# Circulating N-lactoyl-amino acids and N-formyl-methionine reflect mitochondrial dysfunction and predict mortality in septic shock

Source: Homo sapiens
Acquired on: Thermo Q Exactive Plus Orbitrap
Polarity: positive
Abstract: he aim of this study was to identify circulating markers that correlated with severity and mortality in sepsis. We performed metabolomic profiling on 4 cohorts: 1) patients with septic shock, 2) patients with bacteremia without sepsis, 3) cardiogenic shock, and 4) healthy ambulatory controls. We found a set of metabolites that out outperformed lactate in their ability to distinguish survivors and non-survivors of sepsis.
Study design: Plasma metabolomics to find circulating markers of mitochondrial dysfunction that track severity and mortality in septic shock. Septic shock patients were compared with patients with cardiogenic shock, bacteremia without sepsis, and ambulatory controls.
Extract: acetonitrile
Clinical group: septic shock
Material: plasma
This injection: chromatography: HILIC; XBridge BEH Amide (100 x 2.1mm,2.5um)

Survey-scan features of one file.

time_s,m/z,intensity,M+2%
346,588.478,6.2e5,-
346,617.500,5.6e5,-
346,84.555,5.4e5,-
346,471.977,4.4e5,-
346,745.624,2.3e5,-
346,465.041,2.3e5,-
346,868.955,2.3e5,-
347,744.478,1.0e6,-
347,826.481,8.8e5,-
347,269.022,7.6e5,-
347,104.986,5.4e5,-
347,187.010,4.8e5,-
347,884.523,4.7e5,-
347,452.085,4.4e5,-
347,556.008,3.9e5,-
347,534.494,3.6e5,-
347,76.039,3.2e5,-
347,547.043,2.2e5,-
348,937.004,9.6e5,-
348,664.997,3.5e5,-
348,444.985,3.4e5,-
348,186.967,3.4e5,-
348,874.967,3.2e5,-
348,786.985,3.0e5,-
349,568.992,9.2e5,-
349,268.975,9.2e5,-
349,867.483,9.1e5,-
349,336.986,9.0e5,-
349,773.499,8.7e5,-
349,609.994,8.1e5,-
349,949.485,6.8e5,-
349,104.980,6.3e5,-
349,761.518,3.9e5,-
349,780.984,2.7e5,-
349,108.249,2.7e5,-
350,75.444,1.1e6,-
350,732.497,1.0e6,-
350,418.989,9.3e5,-
350,802.019,9.0e5,-
350,814.500,8.0e5,-
350,978.005,6.8e5,-
350,662.975,6.4e5,-
350,84.556,5.9e5,-
350,78.107,5.3e5,-
350,582.994,4.4e5,-
350,744.978,4.0e5,-
350,87.218,3.6e5,-
350,674.956,3.4e5,-
350,978.506,3.4e5,-
350,747.001,3.4e5,-
350,138.013,1.9e5,-
350,72.220,1.8e5,-
350,75.556,1.8e5,-
352,855.502,8.0e5,-
352,500.992,6.1e5,-
352,908.483,6.0e5,-
352,989.984,4.4e5,-
352,251.983,4.2e5,-
352,597.511,3.6e5,-
352,826.981,3.4e5,-
352,123.003,2.8e5,-
352,96.329,1.9e5,-
353,527.992,8.8e5,-
353,267.110,7.9e5,-
353,172.980,7.6e5,-
353,128.949,7.3e5,-
353,333.139,5.9e5,-
353,633.954,4.1e5,-
353,920.966,2.5e5,-
353,129.003,2.0e5,-
354,707.020,1.1e6,-
354,529.010,1.0e6,-
354,847.064,8.7e5,-
354,693.016,7.9e5,-
354,207.014,7.8e5,-
354,789.021,7.0e5,-
354,371.020,6.6e5,-
354,775.019,6.1e5,-
354,488.009,6.1e5,-
354,603.035,6.1e5,-
354,186.981,5.3e5,-
354,253.015,5.2e5,-
354,269.049,5.2e5,-
354,552.972,4.7e5,-
354,871.024,4.0e5,-
354,828.000,3.4e5,-
354,554.999,3.3e5,-
355,581.992,1.1e6,-
355,652.015,1.1e6,-
355,622.996,1.0e6,-
355,540.991,8.7e5,-
355,663.996,7.4e5,-
355,523.097,6.9e5,-
355,377.028,6.6e5,-
355,459.031,6.0e5,-
355,745.999,5.6e5,-
355,499.989,5.3e5,-
355,511.971,5.0e5,-
355,734.018,4.8e5,-
355,634.975,4.6e5,-
355,593.973,4.4e5,-
356,377.946,2.1e5,-
356,104.408,2.0e5,-
356,104.920,1.8e5,-
357,104.957,8.4e5,-
357,282.044,6.2e5,-
357,364.047,5.8e5,-
357,446.049,3.7e5,-
357,244.954,3.6e5,-
357,486.989,3.1e5,-
357,391.997,2.4e5,-
358,481.036,1.1e6,-
358,563.038,6.8e5,-
358,257.009,6.8e5,-
358,232.017,6.6e5,-
358,422.994,6.5e5,-
358,106.050,4.3e5,-
358,587.000,4.2e5,-
358,504.997,3.6e5,-
358,633.007,3.4e5,-
358,528.053,2.8e5,-
360,399.033,9.7e5,-
360,340.991,7.9e5,-
360,419.984,2.9e5,-
360,110.071,2.7e5,-
360,669.003,2.6e5,-
360,152.020,2.5e5,-
360,308.990,2.2e5,-
360,592.004,2.2e5,-
361,128.949,9.5e5,-
361,362.095,9.4e5,-
361,155.043,8.1e5,-
361,341.031,6.9e5,-
361,259.028,6.7e5,-
361,133.061,6.3e5,-
361,396.023,4.4e5,-
361,505.037,4.3e5,-
361,296.066,3.7e5,-
361,278.944,2.9e5,-
361,354.009,2.9e5,-
361,587.040,2.9e5,-
361,478.026,2.9e5,-
361,423.034,2.8e5,-
362,250.102,9.4e5,-
362,522.430,4.2e5,-
362,187.009,3.7e5,-
362,129.003,2.8e5,-
362,686.937,2.2e5,-
362,364.992,2.0e5,-
362,446.995,1.8e5,-
362,317.924,1.8e5,-
363,318.900,2.9e5,-
363,862.422,2.5e5,-
363,944.424,2.2e5,-
364,492.907,8.7e5,-
364,914.902,6.3e5,-
364,943.924,5.0e5,-
364,821.421,3.7e5,-
364,128.960,3.6e5,-
364,903.423,2.8e5,-
364,803.879,2.8e5,-
364,926.883,2.8e5,-
364,415.959,2.6e5,-
364,721.876,2.5e5,-
364,856.861,2.0e5,-
364,762.878,1.5e5,-
365,697.915,1.1e6,-
365,128.959,1.0e6,-
365,750.896,9.7e5,-
365,128.958,9.0e5,-
365,615.912,8.9e5,-
365,832.900,8.8e5,-
365,656.913,8.5e5,-
365,104.956,7.6e5,-
365,274.911,7.4e5,-
365,378.012,4.5e5,-
365,356.913,4.2e5,-
365,698.416,4.2e5,-
365,996.906,4.1e5,-
365,186.909,4.0e5,-
365,932.445,3.5e5,-
365,770.964,3.3e5,-
365,105.006,3.2e5,-
365,706.932,2.9e5,-
365,128.904,2.6e5,-
365,482.906,2.5e5,-
365,296.918,2.5e5,-
365,340.882,2.4e5,-
365,967.885,2.3e5,-
365,186.976,2.3e5,-
365,187.031,1.8e5,-
366,302.070,1.1e6,-
366,148.060,1.1e6,-
366,668.893,8.4e5,-
366,520.919,7.9e5,-
366,128.950,7.1e5,-
366,646.911,6.9e5,-
366,296.009,6.7e5,-
366,159.076,6.6e5,-
366,105.004,6.2e5,-
